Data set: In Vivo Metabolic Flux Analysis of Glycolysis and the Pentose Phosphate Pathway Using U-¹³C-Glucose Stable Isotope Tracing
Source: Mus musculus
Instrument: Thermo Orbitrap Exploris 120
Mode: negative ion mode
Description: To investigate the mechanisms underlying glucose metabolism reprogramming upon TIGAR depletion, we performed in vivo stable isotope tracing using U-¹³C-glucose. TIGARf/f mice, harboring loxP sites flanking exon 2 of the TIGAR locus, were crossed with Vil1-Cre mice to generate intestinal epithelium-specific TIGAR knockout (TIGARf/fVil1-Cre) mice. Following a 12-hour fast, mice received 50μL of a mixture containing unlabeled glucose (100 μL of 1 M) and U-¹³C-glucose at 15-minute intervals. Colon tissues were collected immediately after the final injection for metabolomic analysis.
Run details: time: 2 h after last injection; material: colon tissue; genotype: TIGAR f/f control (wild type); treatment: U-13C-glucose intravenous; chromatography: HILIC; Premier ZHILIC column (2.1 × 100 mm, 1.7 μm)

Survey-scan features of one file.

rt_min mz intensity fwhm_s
8.57 99.9257 3.4e5 13
8.57 168.9893 9.2e5 3
8.57 229.9298 4.8e5 144
8.57 118.9269 4.3e5 17
8.59 118.9271 4.1e5 1
8.60 114.9493 2.7e5 10
8.61 112.0517 8.0e5 7
8.61 191.9838 3.0e5 10
8.62 117.9287 1.7e6 9
8.62 136.8917 9.9e5 22
8.63 89.0244 3.7e5 4
8.64 199.8510 5.8e5 9
8.64 168.9893 9.5e5 2
8.65 114.9341 7.6e5 5
8.65 98.9490 3.6e5 14
8.65 201.0255 4.6e5 4
8.65 154.9474 2.5e5 37
8.67 168.9893 1.0e6 4
8.69 118.9269 3.9e5 3
8.69 135.8948 3.9e5 10
8.70 114.9341 7.6e5 6
8.71 117.9287 1.6e6 3
8.71 141.0169 3.6e5 1
8.72 99.9257 3.5e5 13
8.73 112.0517 7.6e5 5
8.73 89.0244 3.6e5 3
8.73 234.8199 6.7e5 12
8.74 141.0169 3.5e5 4
8.75 118.9269 4.4e5 4
8.76 136.8917 9.7e5 3
8.76 135.8948 3.5e5 4
8.77 161.9136 2.6e5 11
8.78 199.8510 6.6e5 9
8.79 118.9269 4.6e5 1
8.79 141.0169 3.3e5 7
8.81 168.9894 1.1e6 3
8.83 118.9269 4.4e5 7
8.83 135.8948 3.9e5 12
8.83 89.0244 3.7e5 6
8.84 98.9490 3.7e5 15
8.84 201.0255 3.1e5 32
8.85 211.9193 2.7e5 148
8.86 199.8510 6.7e5 6
8.86 168.9893 1.1e6 2
8.89 161.9136 2.7e5 6
8.90 168.9894 1.2e6 5
8.92 199.8510 6.7e5 1
8.92 114.9341 8.2e5 6
8.92 161.9136 2.9e5 2
8.92 118.9269 4.5e5 3
8.92 99.9257 3.6e5 18
8.94 117.9287 1.6e6 14
8.94 136.8917 9.5e5 6
8.94 154.9474 3.1e5 16
8.95 89.0244 3.2e5 6
8.95 112.0517 7.5e5 11
8.95 159.9392 2.7e5 20
8.96 117.9287 1.7e6 1
8.96 168.9893 1.2e6 2
8.96 114.9341 7.8e5 4
8.97 299.7763 2.6e5 47
8.97 199.8510 7.2e5 5
8.97 89.0246 3.0e5 2
9.01 141.0169 3.1e5 9
9.02 118.9269 4.6e5 5
9.03 161.9136 3.1e5 7
9.04 117.9287 1.7e6 6
9.04 234.8199 1.2e6 18
9.04 136.8917 8.4e5 2
9.04 154.9474 3.0e5 4
9.04 135.8948 3.5e5 5
9.04 238.8357 2.9e5 130
9.06 157.1234 2.9e5 15
9.06 141.0169 3.0e5 2
9.07 136.8917 8.3e5 4
9.07 314.7846 3.7e5 47
9.07 161.9136 3.4e5 6
9.07 416.7042 3.4e5 40
9.08 117.9287 1.7e6 2
9.09 157.1234 2.6e5 2
9.09 316.7790 2.1e6 48
9.09 441.2031 4.8e5 67
9.09 98.9490 2.8e5 4
9.12 112.0517 7.4e5 6
9.13 136.8917 8.6e5 4
9.13 141.0169 3.0e5 4
9.14 135.8948 3.2e5 8
9.14 236.8169 4.4e5 44
9.15 235.9736 1.4e6 5
9.15 98.9490 2.6e5 5
9.15 117.9287 1.8e6 12
9.15 199.8510 7.0e5 4
9.15 154.9473 3.2e5 2
9.15 89.0244 3.1e5 1
9.16 234.8199 1.3e6 9
9.16 399.7014 3.4e5 37
9.16 256.8463 2.7e5 45
9.16 396.2180 2.4e5 53
9.16 168.9893 1.3e6 5
9.16 317.7792 7.6e5 47
